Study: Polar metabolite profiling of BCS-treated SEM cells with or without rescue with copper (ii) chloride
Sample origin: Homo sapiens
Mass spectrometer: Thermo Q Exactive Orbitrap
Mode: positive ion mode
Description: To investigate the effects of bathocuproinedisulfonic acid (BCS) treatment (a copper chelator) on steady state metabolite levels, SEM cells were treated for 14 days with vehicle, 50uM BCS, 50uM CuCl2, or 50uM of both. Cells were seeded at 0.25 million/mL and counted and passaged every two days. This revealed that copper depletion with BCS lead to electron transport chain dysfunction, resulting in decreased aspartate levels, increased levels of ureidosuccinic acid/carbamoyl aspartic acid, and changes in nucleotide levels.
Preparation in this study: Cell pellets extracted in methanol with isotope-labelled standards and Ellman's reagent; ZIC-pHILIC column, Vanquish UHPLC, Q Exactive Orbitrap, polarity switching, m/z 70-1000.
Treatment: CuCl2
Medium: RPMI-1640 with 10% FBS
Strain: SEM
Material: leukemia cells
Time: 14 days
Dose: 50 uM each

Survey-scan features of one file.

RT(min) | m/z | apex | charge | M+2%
0.43 | 149.023 | 2.7e6 | - | -
0.55 | 149.023 | 2.8e6 | - | -
0.73 | 149.023 | 2.6e6 | - | -
0.89 | 237.196 | 2.8e6 | 1 | -
1.04 | 149.023 | 2.9e6 | - | -
1.72 | 766.553 | 9.5e5 | 1 | -
1.77 | 904.586 | 5.6e6 | 1 | -
1.77 | 836.536 | 3.0e6 | 1 | -
1.77 | 838.550 | 2.6e6 | 1 | 28
1.77 | 627.530 | 2.6e6 | 1 | -
1.77 | 902.389 | 2.5e6 | 1 | -
1.77 | 887.558 | 1.7e6 | 1 | 29
1.77 | 885.361 | 1.7e6 | 1 | -
1.77 | 788.537 | 1.2e6 | 1 | -
1.77 | 902.570 | 1.2e6 | 1 | -
1.77 | 869.365 | 1.0e6 | 1 | -
1.77 | 605.549 | 9.7e5 | 1 | -
1.77 | 411.361 | 9.5e5 | - | -
1.77 | 762.521 | 9.2e5 | 1 | 107
1.77 | 629.546 | 9.1e5 | 1 | -
1.77 | 814.555 | 8.7e5 | 1 | -
1.77 | 918.368 | 8.5e5 | 1 | -
1.79 | 790.555 | 6.2e6 | 1 | 72
1.79 | 750.534 | 3.6e6 | 1 | -
1.79 | 776.550 | 2.9e6 | 1 | -
1.79 | 748.518 | 2.1e6 | 1 | -
1.79 | 674.280 | 1.8e6 | 1 | -
1.79 | 663.451 | 1.6e6 | 1 | -
1.79 | 538.520 | 1.4e6 | 1 | -
1.79 | 680.473 | 1.4e6 | 1 | -
1.79 | 460.362 | 1.4e6 | - | -
1.79 | 654.328 | 1.3e6 | 1 | -
1.79 | 722.506 | 1.2e6 | 1 | -
1.79 | 882.599 | 1.2e6 | 1 | -
1.79 | 676.296 | 1.0e6 | 1 | -
1.79 | 880.582 | 1.0e6 | 1 | -
1.82 | 518.368 | 1.7e7 | 1 | 6
1.82 | 391.283 | 1.7e7 | 1 | -
1.82 | 149.023 | 8.4e6 | 1 | -
1.82 | 768.545 | 6.6e6 | 1 | -
